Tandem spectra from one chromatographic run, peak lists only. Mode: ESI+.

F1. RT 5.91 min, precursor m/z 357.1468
136.9626 8
155.0462 7
157.0372 7
170.9991 7
199.1673 9
208.9456 9
245.2292 14
247.2222 29
254.2942 7
265.2828 98
283.1950 98
296.1458 10
297.1149 18
311.2856 22
312.2678 10
315.2393 6
321.1444 7
325.2654 8
339.1859 100
340.2030 30
348.7719 9
357.1519 10

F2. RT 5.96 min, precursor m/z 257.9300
87.0642 8
89.9408 4
104.0420 13
117.0723 7
122.0670 5
129.0235 8
143.1204 5
159.0638 7
164.9514 9
184.1805 17
195.2092 4
198.8561 13
201.1553 16
211.0737 14
214.9972 25
217.0881 11
226.0485 12
229.2787 8
230.2769 9
239.2337 33
240.1945 100
241.2843 82

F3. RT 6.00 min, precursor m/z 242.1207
106.1143 8
111.0897 6
126.1706 3
130.1407 4
155.0608 5
156.1479 12
157.8400 5
169.1617 5
172.1809 11
178.1312 15
182.0787 65
183.0656 14
184.1481 15
189.1616 3
196.1234 8
197.1931 11
200.0960 55
200.9135 29
212.1339 5
214.1750 11
224.2282 100
225.0961 48

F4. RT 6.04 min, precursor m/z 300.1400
81.0413 7
83.0889 23
136.0854 13
155.0663 8
162.1302 6
167.9106 20
184.2034 23
185.1227 9
199.9934 8
212.2540 24
238.1359 8
239.2058 20
240.1989 20
241.1679 14
243.0984 10
245.0693 8
246.1671 7
255.2394 36
257.2041 11
265.0934 17
268.3169 8
283.1340 100

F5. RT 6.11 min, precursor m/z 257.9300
131.0643 5
159.0677 6
165.1259 15
167.1049 4
169.1228 8
171.1126 5
174.1343 3
181.0886 9
187.1510 5
189.1363 6
195.0342 3
197.1597 4
198.1459 12
199.1930 22
211.1128 15
215.2303 17
216.0712 24
216.8711 13
229.2118 10
239.2347 10
240.1378 81
241.0653 100

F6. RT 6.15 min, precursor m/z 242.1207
96.0614 4
98.9527 8
117.0475 4
130.0048 3
137.1503 6
141.1256 3
153.9959 8
157.1018 12
166.0985 4
168.0050 11
171.0394 6
181.1788 5
182.0966 22
183.0848 7
188.9600 4
197.0297 4
197.8261 7
199.9656 22
207.0198 4
215.0582 4
224.0726 100
225.0794 43

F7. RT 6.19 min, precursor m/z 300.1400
100.0264 3
106.1212 2
125.0164 10
129.9698 5
158.9296 3
168.0720 3
196.9709 13
223.2216 2
238.9377 3
240.2417 6
242.1382 3
244.0951 11
254.1238 6
255.0135 12
256.1839 5
258.2367 5
265.3006 1
282.1926 57
283.1450 100

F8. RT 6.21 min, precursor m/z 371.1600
110.9946 2
128.9507 4
133.0288 2
146.9299 3
171.0447 1
177.0853 1
220.9969 2
241.1832 2
259.0992 10
268.2032 100
268.9657 3
307.2230 1
310.2031 1
311.0584 3
313.0901 5
315.1845 1
329.1703 2
335.2205 2
353.1438 12
354.1889 2
355.0751 6
362.1380 1

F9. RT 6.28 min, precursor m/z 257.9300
101.0684 9
116.1111 12
133.0682 7
140.0153 7
152.9896 10
162.9907 11
177.1785 21
184.2283 6
189.2313 8
195.1434 10
198.1276 12
201.1058 10
202.0951 12
212.0581 16
215.0714 6
217.0247 36
222.0240 25
223.2660 8
229.1075 12
239.1386 34
240.1943 83
241.2089 100

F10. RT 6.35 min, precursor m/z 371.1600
110.9979 4
129.0070 27
133.1292 4
142.8933 3
146.9690 10
175.1653 4
177.0898 17
223.1503 3
241.1779 16
259.2180 21
268.2512 100
283.0550 5
297.2251 6
309.2955 4
311.1138 4
312.1806 9
313.0365 5
325.3326 4
326.9253 4
329.1219 4
353.2802 28
354.9801 87

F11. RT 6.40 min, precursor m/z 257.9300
57.9366 6
60.0272 7
103.1166 38
117.0211 16
128.0861 6
141.0149 15
145.1688 8
157.1958 11
158.9091 15
183.1512 11
201.1776 7
213.9875 8
216.2635 24
218.1597 11
219.0866 8
225.9389 35
229.1468 9
230.2729 29
235.0938 19
240.0190 99
241.0714 100
241.9563 7

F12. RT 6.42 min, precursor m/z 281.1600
111.1359 3
123.0983 2
129.1458 2
148.9751 16
149.9997 17
151.0367 28
153.0541 2
154.9855 4
169.1335 2
205.0576 34
206.1187 47
207.0608 100
221.1494 4
222.1389 2
223.0323 4
227.0958 2
235.1276 8
239.2780 2
245.2724 17
262.0605 4
263.2184 60
264.2503 23

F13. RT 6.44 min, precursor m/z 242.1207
80.9480 6
95.0070 7
111.0528 5
123.1435 5
124.1501 18
126.0091 8
128.0631 12
142.1208 8
155.0811 6
164.9551 6
169.1376 22
182.0024 45
196.0561 15
199.1091 11
200.1770 20
201.0343 6
207.1237 26
208.2002 5
214.1005 12
223.1312 11
224.1932 100
225.1885 12

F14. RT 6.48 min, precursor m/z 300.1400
82.0074 3
118.1019 6
131.0110 14
140.0072 7
157.0082 9
168.0020 5
186.0946 6
194.1945 18
195.2488 12
206.0690 4
210.2278 16
211.2176 8
227.0981 13
241.1031 16
242.2037 8
245.2468 9
254.1728 25
255.2605 5
260.0301 6
265.1914 10
282.2301 54
283.1287 100

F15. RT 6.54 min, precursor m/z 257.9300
116.9811 11
123.0197 6
125.0226 9
127.0969 7
131.1540 5
155.1896 6
159.1584 9
183.1658 18
184.1857 11
185.2137 7
194.1539 6
198.1591 20
199.0173 6
201.0752 10
212.2607 11
216.1756 8
223.1373 10
229.2065 6
230.2434 15
239.2506 52
240.1805 100
241.1899 72

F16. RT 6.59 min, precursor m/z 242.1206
80.9559 15
108.0145 23
109.0571 21
130.0216 24
136.0272 18
156.1670 46
163.1120 19
173.1770 18
179.1463 29
181.1324 24
182.1704 39
183.1924 22
191.2087 11
193.0858 22
196.0981 11
197.1067 23
199.8519 100
200.8885 22
206.2438 32
214.2653 33
223.1587 24
233.8347 24

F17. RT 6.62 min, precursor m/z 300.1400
135.0573 8
171.1960 16
178.0134 16
192.9498 2
199.1498 8
214.1429 3
218.0828 7
226.2184 10
240.0564 9
240.9097 21
245.0772 5
258.2258 21
264.3222 5
265.1250 6
282.1584 93
283.2095 100

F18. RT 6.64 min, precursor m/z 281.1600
123.1149 5
148.9407 13
149.9513 19
150.9205 30
155.1443 7
179.2141 5
205.0309 22
206.0148 35
206.9915 100
209.1093 3
211.1525 3
221.0842 5
222.2443 3
223.1032 3
224.9061 3
235.2529 3
239.1807 3
245.2447 13
246.2148 4
253.2224 3
263.1688 73
264.1597 14

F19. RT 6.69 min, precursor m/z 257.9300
57.9863 6
84.9893 8
85.9540 5
117.1543 10
129.0064 6
138.1148 8
156.9342 3
174.1357 11
183.1805 4
187.0956 4
195.0612 8
197.0251 12
198.8217 28
200.1746 11
215.2394 13
216.1681 18
216.8998 7
225.0522 16
229.1729 13
235.0695 9
239.2260 51
241.1965 100

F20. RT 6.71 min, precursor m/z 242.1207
57.9191 9
137.0733 8
139.1260 26
150.1431 16
152.0530 7
154.0563 7
169.1064 17
177.0985 5
182.0493 17
183.1642 29
187.1373 12
189.1290 10
195.1675 8
197.8077 8
200.0386 50
206.1751 10
210.0745 6
211.0143 9
215.0328 16
223.9338 100
225.1127 92
225.9947 6

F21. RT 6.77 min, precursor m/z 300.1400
89.9262 15
101.0951 15
123.0288 7
137.0258 6
147.0306 6
155.9513 5
180.8201 4
197.2538 5
200.2308 7
214.9052 15
215.9157 9
240.0847 21
241.0782 51
242.1647 5
257.2740 4
259.2013 6
265.1955 4
270.1886 4
272.2130 5
282.2754 100
283.2345 93

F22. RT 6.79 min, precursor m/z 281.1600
123.0922 4
135.0277 2
139.1255 2
149.0307 13
149.9771 9
150.9493 14
168.9826 3
183.0691 4
203.0646 2
205.0621 19
206.0608 45
207.0519 100
221.1685 4
223.1003 2
235.2721 8
245.1420 12
246.1816 4
249.2997 2
253.3003 2
262.3080 3
263.2252 55
264.2592 19

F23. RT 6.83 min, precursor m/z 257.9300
83.0603 6
117.0648 12
118.0911 13
121.1132 7
122.0835 8
123.8721 8
125.1132 6
153.1770 8
168.0129 10
168.9111 7
173.1315 10
174.2276 9
183.0379 14
187.1912 12
198.1116 5
202.2180 7
215.0409 32
230.2684 11
237.9012 5
239.1693 14
240.1861 100
241.2564 69

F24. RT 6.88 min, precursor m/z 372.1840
129.0051 16
183.1048 20
186.0453 11
233.1447 11
255.1089 13
260.1894 24
269.2845 61
287.2481 22
309.2167 16
313.1355 12
314.1509 20
316.1957 62
319.1614 11
326.3997 12
330.1066 32
331.2354 11
336.2922 28
337.2340 23
354.4356 100
355.2701 98
356.2200 53
357.1519 15

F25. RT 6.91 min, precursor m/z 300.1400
81.0524 2
111.0824 8
113.9754 9
142.1006 8
167.0281 16
183.9135 4
194.0320 8
198.0591 9
198.9650 16
226.2583 5
239.2611 6
240.1722 3
241.9725 14
243.2670 2
254.3024 6
258.0020 11
259.1421 4
265.2810 32
282.3113 54
283.2412 100

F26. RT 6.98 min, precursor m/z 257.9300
83.0092 5
85.1102 10
117.0981 10
119.9627 5
140.1206 5
141.1141 8
161.1314 6
193.0180 5
198.0105 26
198.9330 8
201.1874 15
202.1600 9
214.0930 6
215.1407 7
216.0903 13
223.1685 10
226.2759 6
230.1970 27
235.1542 7
239.0600 41
240.2537 100
241.2041 48

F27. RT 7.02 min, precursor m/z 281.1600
109.1032 4
111.1004 3
148.9940 9
150.0112 14
150.9776 19
155.1730 4
167.0760 3
179.1763 3
196.9463 6
204.9737 30
206.0580 49
207.1419 100
220.2642 3
221.2161 14
224.9417 3
235.2097 11
239.2269 6
245.2656 12
246.1730 5
253.2044 3
263.2213 80
264.2303 18

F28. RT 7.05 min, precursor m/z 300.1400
88.0259 18
111.0773 16
114.0242 5
123.0734 11
125.0264 17
137.1692 11
164.1474 5
168.0260 45
181.9641 21
195.1236 29
199.1439 6
199.9559 29
223.1905 22
229.1235 3
241.1414 24
245.0511 19
254.0096 11
256.1873 15
266.1933 6
282.0922 66
283.1920 100
283.8423 6

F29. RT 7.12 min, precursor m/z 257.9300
90.1212 20
95.9917 8
97.0479 11
111.0380 21
128.0400 14
128.9395 5
130.9827 8
160.9833 11
183.1481 10
186.0162 6
187.1666 6
215.0171 19
216.1247 19
222.2431 13
223.2083 14
225.2468 10
228.8404 11
230.2049 36
239.1674 30
240.2216 100
241.1570 86
242.0057 16

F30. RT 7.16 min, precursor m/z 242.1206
98.1096 3
127.0536 8
128.0966 10
134.0226 3
135.0248 2
137.1223 2
141.1338 8
154.1261 27
172.1337 9
182.1320 26
183.1605 27
184.1049 18
198.2412 7
199.1241 2
200.1678 30
201.8759 3
207.1684 12
210.1555 3
218.0615 5
224.1597 100
225.2396 62

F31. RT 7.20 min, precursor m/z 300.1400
91.1283 2
123.8696 3
126.9767 4
137.0872 10
142.8983 2
154.0419 7
155.0733 4
158.9645 11
187.1655 7
212.1213 7
225.1751 2
226.0370 3
227.1659 4
240.2904 9
241.0671 4
245.1729 6
255.2094 6
257.1854 3
258.2994 7
259.1291 16
282.1465 68
283.1695 100

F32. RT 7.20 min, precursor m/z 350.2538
115.0939 13
117.0732 3
133.1045 9
135.0839 4
143.0889 14
144.1207 2
164.9577 1
171.1202 100
218.1575 8
350.2543 9

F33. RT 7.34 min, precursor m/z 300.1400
97.0875 9
106.0129 12
168.1025 27
170.0614 13
176.2225 11
206.0648 9
212.1812 16
227.0001 25
239.2640 8
240.2111 74
241.1918 15
242.1712 9
245.0980 17
254.1826 13
255.2048 15
265.9454 15
283.1479 100

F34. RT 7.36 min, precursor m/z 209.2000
133.1131 1
135.0861 3
139.0449 5
148.9622 100
150.0231 2
151.0770 3
163.1350 3
167.0174 50
168.0386 1
182.1279 7
189.9654 7
191.0284 91
192.0367 2

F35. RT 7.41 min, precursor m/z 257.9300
92.0143 8
99.1082 11
121.0594 4
124.0026 3
129.0038 13
141.0396 16
147.0894 4
155.0900 4
165.0190 8
184.0721 6
186.0967 3
197.2080 27
198.1950 16
199.0110 31
201.1376 9
217.1219 6
225.7884 14
227.1742 4
228.8490 20
233.2732 5
240.0902 83
241.1971 100

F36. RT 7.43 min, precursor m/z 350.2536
115.0938 13
117.0731 3
133.1044 8
135.0837 4
143.0888 14
144.1204 2
171.1201 100
218.1573 7
350.2545 8

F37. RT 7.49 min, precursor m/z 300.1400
99.1102 6
101.0787 2
136.0172 7
141.9885 2
167.9044 12
171.2007 3
214.1727 7
223.1883 5
226.0295 5
229.2572 3
233.1430 2
242.9935 2
243.9134 2
254.1874 5
258.2625 4
258.9545 3
265.1737 6
268.2098 1
270.0925 3
272.2769 16
273.2442 2
283.2146 100

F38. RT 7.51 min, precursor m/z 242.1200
71.1002 3
95.0320 6
111.0216 7
114.1113 4
123.0339 6
130.0511 10
167.0132 12
168.9518 15
180.1189 4
182.1160 55
183.0389 11
184.2205 12
185.1640 6
195.1932 7
196.1876 23
197.0337 8
200.0954 19
206.1466 5
207.1666 4
223.1700 20
224.1450 100
225.2466 56

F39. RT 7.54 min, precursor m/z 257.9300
98.9752 39
186.0583 19
214.9547 13
257.9330 100

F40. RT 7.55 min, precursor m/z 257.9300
128.0017 7
129.0031 11
129.9639 5
137.1239 12
164.1926 10
179.0969 10
183.1539 12
186.1475 9
197.0135 8
198.2489 10
202.0066 6
212.2642 11
213.0281 7
214.8646 18
216.1674 11
222.8466 23
225.1743 5
226.1607 17
230.1852 15
239.2035 40
240.1218 100
241.0631 83

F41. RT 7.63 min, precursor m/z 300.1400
95.1285 7
98.0537 3
109.0170 3
114.0844 6
116.0841 6
168.0857 8
170.1449 3
179.1913 2
180.0194 5
200.1533 11
212.1970 4
228.1115 7
254.1036 4
255.2220 14
258.2433 12
258.9671 10
264.1862 4
272.2266 16
282.2442 81
283.1937 100
285.1951 6

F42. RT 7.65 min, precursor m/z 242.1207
81.0282 8
96.1330 7
99.0314 10
123.0433 38
124.9300 16
128.0273 21
137.0624 10
142.0839 15
148.0878 13
153.0784 14
154.0799 10
170.0678 7
182.0338 43
183.1450 14
185.0160 10
196.1526 17
196.8606 14
199.9273 87
201.1544 21
207.1893 19
224.1361 100
225.1444 68

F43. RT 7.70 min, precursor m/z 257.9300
98.9753 43
186.0587 13
214.9544 18
257.9332 100

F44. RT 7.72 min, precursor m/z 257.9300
67.0797 10
85.0504 9
89.0768 11
103.0710 10
127.0262 9
128.0419 8
154.8920 11
167.1334 15
183.0969 28
186.0935 9
191.2014 14
195.1194 9
197.1292 8
198.0617 33
199.1435 26
212.1700 7
215.0154 33
216.2227 21
223.2548 14
226.1950 8
240.2318 39
241.1909 100

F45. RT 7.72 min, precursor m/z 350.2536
105.0731 1
115.0938 13
117.0731 3
133.1045 8
135.0838 4
143.0889 14
144.1203 2
171.1201 100
218.1573 7
350.2544 8

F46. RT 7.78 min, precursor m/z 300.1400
141.9936 8
150.1061 5
167.9442 4
199.0003 5
200.1362 5
206.0964 18
206.8192 6
210.0405 8
212.1725 7
223.2098 18
226.2028 10
237.8353 5
240.0147 16
241.0718 14
245.0832 6
254.2677 14
256.1880 12
269.1887 11
272.0161 13
281.3228 5
282.1658 100
283.1015 78

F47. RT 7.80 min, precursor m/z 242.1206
71.9228 9
108.9527 9
123.1008 10
143.9825 6
151.1934 11
154.0266 7
156.0618 6
158.1031 6
181.1155 17
182.1559 80
183.0082 7
185.0636 5
196.1602 21
197.0045 6
197.9939 8
200.9211 27
206.2146 5
207.1223 16
214.0589 4
215.2576 7
224.1783 100
225.2103 39

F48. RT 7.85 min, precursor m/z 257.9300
59.0819 13
110.9568 8
116.0123 18
125.1652 7
128.1217 9
139.1224 11
143.0016 14
147.8979 11
155.9393 8
159.1668 8
183.0299 15
185.0358 9
197.2091 12
198.1421 19
199.0139 10
215.2031 46
216.1087 52
223.2416 14
228.1068 9
229.0616 15
230.2339 30
241.1201 100

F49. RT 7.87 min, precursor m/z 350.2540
115.0938 13
117.0731 3
133.1045 8
135.0838 4
143.0889 14
144.1206 2
164.9578 1
171.0892 1
171.1201 100
218.1573 8
350.2541 10

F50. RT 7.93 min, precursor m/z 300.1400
92.9994 20
100.1061 6
105.9449 3
114.0678 23
154.2027 14
167.8222 7
170.0683 7
199.1822 4
203.9321 4
216.1317 6
219.0038 7
240.1341 29
240.9320 8
242.2223 17
244.7630 6
247.0911 2
258.9418 4
263.8506 17
265.1875 9
272.2945 11
282.1885 100
283.1769 83

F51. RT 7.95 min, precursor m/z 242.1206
102.0271 8
106.0829 10
109.1402 15
112.1437 8
123.0023 9
128.0279 6
135.9376 10
139.1179 7
140.1057 10
141.9478 6
156.1926 10
172.1087 9
178.9725 16
182.0152 58
183.0718 14
183.9839 17
199.9813 23
210.1796 11
214.0966 11
223.0256 8
224.1167 100
225.0448 30

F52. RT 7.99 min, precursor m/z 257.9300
59.0589 4
97.0976 3
117.1093 3
118.1429 6
124.1370 4
157.9577 8
169.9720 7
173.0110 18
185.1415 10
190.0284 5
197.0773 15
198.1250 10
199.0779 8
209.2367 4
213.2156 15
215.0666 18
216.1829 16
222.0850 6
227.8483 4
239.1574 31
240.2050 74
241.2704 100

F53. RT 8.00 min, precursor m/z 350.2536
115.0938 13
117.0731 3
133.1045 8
135.0838 4
143.0888 14
144.1205 2
164.9580 1
171.1201 100
218.1573 7
350.2545 9

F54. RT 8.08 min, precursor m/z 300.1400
68.0893 3
154.1195 4
160.0954 10
161.1118 5
171.0162 5
187.0101 3
188.1339 2
199.1417 2
212.1691 2
223.1758 4
237.1537 5
240.0591 21
241.0903 7
241.9096 3
244.9863 8
258.1391 4
258.7949 3
265.0763 12
282.2084 100
283.0896 92
283.9414 2

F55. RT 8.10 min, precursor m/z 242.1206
89.0212 6
109.0590 11
134.0158 9
136.0276 6
139.1227 3
156.1635 12
158.1106 4
163.9403 3
165.1057 9
166.0682 5
180.1494 6
182.0119 63
182.9394 7
197.9677 8
199.9748 60
201.1426 7
206.7894 14
212.1508 6
215.9856 9
224.1857 100
225.2594 33
225.9291 4

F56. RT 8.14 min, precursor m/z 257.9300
148.0835 6
150.1169 9
156.1778 9
164.1288 6
182.1641 11
182.8913 11
186.0141 7
197.1848 5
198.0016 17
199.9749 11
201.2405 10
212.0669 10
213.8454 14
215.0863 18
216.1143 5
216.8127 6
223.0007 6
235.0982 6
237.2615 5
239.2915 26
240.2544 100
241.1528 100

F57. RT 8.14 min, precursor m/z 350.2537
105.0732 1
115.0938 13
117.0730 3
133.1045 8
135.0839 4
143.0889 14
144.1206 2
171.1202 100
218.1574 8
350.2544 10

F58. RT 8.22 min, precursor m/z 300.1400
123.1058 11
124.0796 12
130.9079 8
132.1307 9
136.1170 9
163.8499 7
172.1238 4
179.9577 4
209.0498 23
226.9948 11
240.2917 24
241.2794 8
242.0444 7
255.2610 13
256.1467 10
258.2410 25
259.1002 6
265.1007 13
282.1976 100
283.2838 100
284.0633 10
291.2718 18

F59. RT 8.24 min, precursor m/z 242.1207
80.9258 19
82.1014 10
98.0282 5
127.9694 6
143.1797 12
159.1438 6
160.9344 7
168.0753 9
169.1886 15
177.1796 9
183.1015 22
184.1077 15
186.1727 5
193.9242 8
198.9465 5
200.0811 25
200.9227 14
205.1887 5
206.1160 17
207.2025 25
224.2773 100
225.1961 80

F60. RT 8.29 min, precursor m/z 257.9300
110.9733 22
117.1314 34
136.0103 23
158.0607 19
159.1368 15
168.1713 15
169.9729 10
195.1092 10
196.9991 58
198.1721 24
199.1235 32
201.1660 13
212.9150 19
215.0767 30
216.0135 17
216.7819 22
222.1743 28
229.0594 13
230.2043 30
239.2048 28
240.1413 100
241.2061 88

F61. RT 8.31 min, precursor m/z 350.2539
115.0938 13
117.0730 3
133.1045 9
135.0839 4
143.0889 14
144.1206 2
171.1202 100
218.1574 7
350.2542 9

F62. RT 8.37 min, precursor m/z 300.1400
101.0831 2
137.0461 17
143.1657 7
180.0226 5
199.2520 7
200.9984 13
222.1894 5
238.2108 8
238.9974 6
240.2957 9
259.1133 4
262.2352 4
265.0282 18
269.2336 9
272.1173 9
279.9704 6
282.1360 73
283.1624 100

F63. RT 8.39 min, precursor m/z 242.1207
81.0320 23
88.1123 80
112.9845 7
115.0093 9
123.1260 12
125.0227 10
150.0812 12
155.1742 32
156.1706 14
172.1779 14
179.1004 9
182.0455 100
185.0375 17
186.1520 57
199.9574 66
200.8297 17
206.2156 21
210.1130 15
212.9675 20
223.2784 17
225.2847 56
226.0312 19

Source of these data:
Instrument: LTQ Velos ETD
Run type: blank
Method: LC-MS/MS lipidomics, positive mode
Study: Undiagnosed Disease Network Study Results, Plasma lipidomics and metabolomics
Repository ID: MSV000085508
